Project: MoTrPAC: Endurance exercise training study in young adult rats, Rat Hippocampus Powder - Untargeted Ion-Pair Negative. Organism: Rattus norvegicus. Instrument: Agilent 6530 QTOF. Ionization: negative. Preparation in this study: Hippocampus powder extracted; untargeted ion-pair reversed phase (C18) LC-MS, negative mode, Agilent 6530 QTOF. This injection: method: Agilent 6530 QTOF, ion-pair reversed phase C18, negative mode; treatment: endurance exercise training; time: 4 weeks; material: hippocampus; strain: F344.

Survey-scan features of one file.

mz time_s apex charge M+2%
431.034 517 2.5e4 1 4
1078.134 517 8.2e3 - -
737.082 517 7.3e3 1 -
510.061 517 7.2e3 1 -
546.065 518 9.7e3 1 -
450.041 518 6.8e3 - -
800.078 519 1.1e4 1 11
1169.122 519 7.0e3 1 18
557.282 522 3.8e4 1 7
61.989 522 1.6e4 - -
146.966 526 7.8e3 - -
517.287 528 5.6e4 1 8
59.015 528 1.0e4 1 -
1036.005 534 7.0e3 1 5
601.308 538 6.7e4 1 8
604.283 539 1.2e4 1 8
980.188 539 9.3e3 1 17
655.108 540 1.4e4 1 15
940.197 540 9.2e3 1 20
633.127 541 8.5e4 1 14
958.207 541 1.7e4 1 24
611.146 542 1.0e6 1 14
561.313 545 4.5e4 1 8
61.989 545 2.5e4 - -
485.102 549 7.2e3 1 12
146.966 551 6.3e3 - -
536.069 553 1.0e4 1 10
645.334 554 7.4e4 1 8
648.309 555 2.8e4 1 11
613.140 557 1.5e5 1 7
698.117 557 1.4e4 1 -
635.122 557 1.0e4 1 -
798.397 557 6.8e3 1 15
61.989 558 4.3e4 - -
608.315 558 1.2e4 1 -
604.070 559 1.1e5 1 -
605.339 559 8.7e4 1 8
626.051 559 9.1e3 1 -
1172.376 559 6.5e3 - -
599.194 559 6.2e3 1 -
587.030 560 2.2e4 1 5
1192.105 560 1.2e4 1 -
1179.195 560 6.3e3 1 17
565.048 561 2.7e5 1 5
1131.103 561 3.1e4 1 12
1170.124 561 2.1e4 1 -
1153.084 561 1.2e4 1 18
1172.129 562 5.7e4 1 15
1194.110 562 2.0e4 1 16
784.060 563 8.6e3 1 8
706.000 563 6.8e3 1 15
606.075 564 6.0e5 1 6
762.078 564 1.7e4 1 11
803.104 565 3.3e4 1 9
628.056 566 2.1e4 1 9
825.086 566 1.6e4 1 9
535.038 566 6.3e3 1 -
562.084 570 1.1e4 1 6
689.360 570 8.2e3 - -
371.071 571 9.0e4 1 3
568.101 572 4.7e4 1 5
588.075 572 3.1e4 1 -
787.112 572 1.9e4 1 12
590.082 572 1.7e4 1 7
765.130 572 1.6e4 1 7
393.053 572 9.7e3 1 4
785.105 572 9.4e3 1 -
809.094 572 7.2e3 1 -
1006.125 572 6.1e3 1 17
174.041 573 2.5e4 1 -
649.365 574 4.9e4 1 9
652.343 576 7.6e3 1 -
886.450 577 1.0e4 1 12
883.476 577 8.2e3 1 16
733.386 578 7.1e4 1 11
736.361 578 4.1e4 1 10
1139.117 578 1.7e4 1 12
1161.098 578 9.0e3 1 21
643.042 578 6.5e3 1 -
558.065 579 1.9e5 1 5
1117.135 579 1.9e4 1 14
788.068 579 1.1e4 1 12
580.046 579 1.1e4 1 -
665.067 579 6.4e3 1 -
1001.088 580 2.5e4 1 10
1023.070 580 1.4e4 1 10
982.991 580 1.4e4 - -
207.015 580 6.2e3 - -
442.017 582 2.9e4 1 4
885.040 582 1.7e4 1 10
907.023 582 9.6e3 1 10
846.020 583 6.2e3 - -
693.391 584 6.5e4 1 8
694.128 584 3.5e4 1 -
402.995 584 6.9e3 - -
1098.376 584 6.1e3 1 22
61.989 585 3.0e4 - -
696.366 585 2.7e4 1 11
930.476 585 1.2e4 1 -
927.501 586 1.0e4 1 17
742.068 588 4.3e4 1 -
840.035 588 1.9e4 - -
965.447 588 8.7e3 1 -
664.074 591 3.7e5 1 6
686.054 591 1.6e4 - -
1026.028 591 1.3e4 1 13
1004.047 592 4.0e4 1 12
971.464 592 1.1e4 1 16
1091.074 593 2.7e4 1 11
700.921 593 2.1e4 1 7
1040.894 593 2.1e4 1 10
678.940 594 8.0e4 1 6
338.967 594 7.5e4 1 3
737.369 594 3.0e4 1 10
1105.941 594 2.9e4 1 10
979.952 594 1.2e4 1 9
765.968 595 2.5e5 1 7
1192.968 595 3.4e4 1 11
740.344 595 3.3e4 1 9
572.042 595 3.2e4 1 6
1127.922 595 3.0e4 1 12
61.985 595 2.2e4 - -
1149.903 595 7.4e3 1 12
425.995 596 1.7e5 1 3
852.996 596 1.1e5 1 7
787.949 596 2.8e4 1 9
974.438 596 1.5e4 1 17
447.975 596 7.0e3 1 -
874.976 597 1.6e4 1 9
795.977 597 1.4e4 1 7
510.966 597 7.5e3 1 -
640.031 600 8.1e3 1 7
971.528 602 9.2e3 1 18
191.020 602 6.7e3 - -
784.419 604 4.4e4 1 11
1015.554 604 3.1e4 1 18
781.444 605 4.7e4 1 13
1018.529 605 4.7e4 1 18
974.503 605 1.3e4 1 18
61.989 606 2.1e4 - -
868.440 607 7.0e4 1 14
865.465 607 5.4e4 1 14
1062.555 608 9.7e4 1 20
1059.580 608 5.7e4 1 18
825.470 612 3.1e4 1 11
678.986 612 9.5e3 1 -
828.445 613 3.7e4 1 11
1103.606 615 6.7e4 1 20
912.466 615 4.1e4 1 16
909.491 615 3.1e4 1 17
1106.582 616 1.1e5 1 20
422.088 617 2.3e4 1 9
444.069 617 6.0e3 1 -
1150.608 620 1.4e5 1 20
1147.632 620 7.9e4 1 20
1194.634 620 6.9e4 1 22
872.471 620 2.7e4 1 12
869.496 620 1.8e4 1 13
1087.611 620 6.1e3 1 30
956.493 621 2.0e4 1 23
953.518 621 1.7e4 1 -
615.140 623 6.3e3 1 -
977.211 624 4.1e4 1 14
325.066 624 1.6e4 1 -
999.193 624 1.3e4 1 19
673.120 624 1.1e4 1 10
645.122 624 7.9e3 1 10
629.157 625 2.5e5 1 7
607.175 625 2.2e5 1 7
303.084 625 2.1e5 1 3
955.229 625 7.4e4 1 12
651.139 625 5.1e4 1 10
285.073 625 3.6e4 1 -
971.196 625 7.8e3 1 12
913.522 628 6.5e3 1 18
1191.658 629 5.6e4 1 21
788.140 629 1.4e4 1 10
997.544 629 8.0e3 1 -
766.157 629 6.9e3 1 -
462.067 631 3.4e4 1 5
484.049 631 2.0e4 1 -
925.141 631 8.7e3 1 13
947.122 631 7.6e3 1 9
345.135 632 1.1e4 1 -
691.276 633 5.0e4 1 -
408.130 633 2.3e4 1 -
579.028 638 2.5e4 1 6
686.142 639 1.8e4 1 13
521.984 640 6.7e3 1 -
784.150 643 3.3e4 1 8
663.114 649 1.3e4 1 8
849.040 651 9.0e3 1 15
320.063 651 7.0e3 - -
505.988 653 7.2e4 1 4
744.084 653 2.7e4 1 7
728.152 653 7.9e3 1 14
1012.984 654 1.3e4 1 12
527.970 654 1.2e4 1 6
1034.965 654 9.4e3 1 13
1071.175 677 3.8e4 1 21
1093.156 677 1.6e4 1 22
1115.138 677 9.0e3 1 22
326.193 678 2.4e4 1 -
124.984 678 1.7e4 - -
980.016 680 2.3e4 1 8
130.944 680 7.8e3 - -
766.105 681 2.2e5 1 11
788.086 682 5.5e4 1 12
895.045 682 1.5e4 1 12
810.068 682 1.4e4 1 12
873.063 682 1.4e4 1 13
1064.999 683 6.4e3 1 17
808.117 688 7.9e4 1 11
830.099 688 2.4e4 1 13
852.084 688 6.5e3 1 15
402.298 714 9.7e3 1 4
399.323 714 8.9e3 1 -
980.016 787 8.6e4 1 4
982.991 788 1.1e5 1 4
473.218 808 8.6e4 1 5
59.014 808 1.7e4 - -
558.328 808 7.3e3 1 -
542.334 827 3.1e5 1 7
539.359 827 2.7e5 1 7
1019.704 827 1.4e4 1 27
146.966 827 9.2e3 - -
59.014 836 9.7e3 - -
362.255 837 9.9e3 1 -
61.988 851 1.4e5 - -
426.221 854 8.4e3 - -
470.247 855 1.5e4 - -
654.396 855 7.5e3 1 -
982.959 856 1.1e4 1 -
326.182 857 1.7e4 - -
638.262 861 3.0e4 - -
673.420 861 8.6e3 1 -
531.303 862 4.5e6 1 12
265.148 862 4.2e6 1 5
716.517 862 3.0e6 1 17
660.454 862 2.0e6 1 16
732.512 862 6.0e5 1 17
553.285 862 4.4e5 1 12
676.449 862 6.4e4 1 15
702.500 862 5.8e4 1 18
347.151 862 5.7e4 1 7
841.421 862 4.7e4 1 22
730.531 862 4.7e4 1 -
96.960 862 3.0e4 - -
688.485 862 2.3e4 1 30
772.578 862 2.1e4 1 22
1129.557 862 2.1e4 1 32
635.287 862 1.3e4 1 13
1186.147 862 6.6e3 1 -
725.480 863 2.5e4 1 20
429.153 863 1.8e4 1 8
674.467 863 8.9e3 1 -
79.958 863 7.3e3 - -
352.125 863 6.6e3 - -
563.307 864 2.0e4 1 14
748.519 864 1.1e4 1 24
692.459 864 9.5e3 1 -
530.355 865 7.3e4 - -
764.516 865 9.5e3 1 24
297.153 866 3.3e4 1 5
561.356 867 8.2e3 1 -
540.301 867 6.2e3 1 -
584.328 869 9.8e3 - -
326.193 869 8.5e3 - -
628.353 869 8.5e3 - -
470.261 869 7.3e3 1 -
982.991 876 1.1e4 1 -
1069.618 876 1.1e4 1 -
980.563 876 8.5e3 1 24
481.298 876 6.9e3 - -
279.163 877 7.7e3 1 -
980.016 877 6.8e3 - -
311.168 878 1.2e5 1 5
575.373 878 3.1e4 1 13
421.227 879 2.7e4 1 -
396.146 879 1.6e4 1 9
301.166 879 1.1e4 - -
361.188 879 1.1e4 - -
808.597 879 8.4e3 - -
353.201 879 6.5e3 - -
199.169 882 5.3e4 1 -
501.344 882 7.9e3 - -
281.174 882 7.5e3 - -
643.289 883 1.6e4 1 -
284.148 883 6.3e3 - -
701.292 884 1.2e4 1 11
789.243 884 8.3e3 1 -
619.289 885 2.0e5 1 8
704.267 885 2.7e4 1 9
568.268 886 6.6e4 1 8
1050.607 886 5.1e4 1 -
1047.632 886 4.3e4 1 20
1094.634 886 3.5e4 1 25
1138.660 886 1.9e4 1 26
1135.683 886 1.3e4 1 31
653.246 886 1.2e4 1 -
1182.688 886 1.0e4 1 -
1179.709 886 7.1e3 1 -
959.580 887 8.8e4 1 18
962.556 887 7.7e4 1 18
1006.581 887 7.0e4 1 -
1003.605 887 6.3e4 1 17
1091.658 887 2.2e4 1 26
544.279 887 6.7e3 1 -
393.261 888 1.3e5 1 3
871.527 888 1.1e5 1 16
915.554 888 1.0e5 1 18
827.501 888 9.9e4 1 13
918.529 888 7.1e4 - -
874.503 888 5.4e4 - -
830.477 888 3.3e4 - -
555.274 888 2.8e4 1 11
1010.612 888 2.6e4 1 18
1054.638 888 1.4e4 1 22
330.265 888 1.1e4 - -
390.288 888 1.0e4 1 -
1098.664 888 8.7e3 1 25
61.989 889 2.1e5 - -
783.474 889 7.5e4 1 13
919.580 889 7.1e4 1 16
963.606 889 5.0e4 1 15
739.448 889 4.3e4 1 13
922.560 889 4.0e4 1 17
966.585 889 3.6e4 1 19
695.422 889 2.0e4 1 12
124.984 889 1.6e4 - -
531.273 889 1.4e4 1 -
786.452 889 1.4e4 1 -
651.395 889 6.8e3 1 -
325.184 890 1.0e5 1 7
831.531 890 9.6e4 1 13
875.557 890 9.0e4 1 15
878.534 890 3.9e4 1 18
410.162 890 1.6e4 1 -
609.255 890 1.4e4 1 -
590.392 890 8.1e3 1 -
787.505 891 9.6e4 1 11
743.479 891 7.1e4 1 11
293.179 891 5.7e4 1 6
59.015 891 3.2e4 1 -
834.508 891 2.8e4 1 19
557.385 891 2.1e4 1 16
790.484 891 1.3e4 1 20
378.157 891 1.2e4 1 -
653.298 891 6.8e3 - -
585.255 891 6.8e3 - -
699.453 892 4.6e4 1 8
500.278 892 3.1e4 1 -
605.321 892 2.6e4 1 11
655.427 892 1.9e4 1 13
589.389 893 1.9e4 - -
611.401 893 6.3e3 1 -
972.370 895 1.2e4 1 20
524.278 896 7.1e4 1 6
606.281 896 6.1e3 1 -
626.346 897 1.6e4 1 14
483.273 897 1.3e4 1 -
629.321 897 1.3e4 1 12
602.346 899 3.1e4 1 -
571.289 899 2.0e4 - -
718.416 901 1.6e4 1 13
522.284 901 9.6e3 1 -
572.301 902 6.3e3 1 -
509.289 903 6.1e4 1 5
594.266 903 8.6e3 1 -
339.200 904 3.8e4 1 6
1184.701 904 2.2e4 1 25
1140.674 904 1.5e4 1 24
1181.725 904 1.1e4 1 25
1137.699 904 8.3e3 1 31
597.305 905 2.2e4 1 8
1096.648 905 1.0e4 1 -
326.168 908 1.7e4 1 -
1052.559 908 6.2e3 1 -
557.278 909 8.1e4 1 7
554.304 909 6.7e4 1 6
146.955 909 1.7e4 - -
522.244 909 1.2e4 1 -
642.249 909 1.1e4 1 -
639.276 909 7.4e3 1 -
636.302 909 7.0e3 - -
340.177 909 6.1e3 - -
509.250 910 3.4e4 1 7
124.975 910 1.2e4 - -
727.220 910 8.7e3 1 -
812.191 910 8.0e3 - -
594.222 910 6.2e3 - -
311.145 910 6.2e3 - -
325.184 913 6.2e3 - -
524.319 914 9.7e3 1 -
255.233 914 8.1e3 1 -
583.337 915 8.0e4 1 7
580.362 915 6.6e4 1 -
544.327 915 1.2e4 1 -
668.314 915 1.1e4 1 -
662.366 915 7.4e3 - -
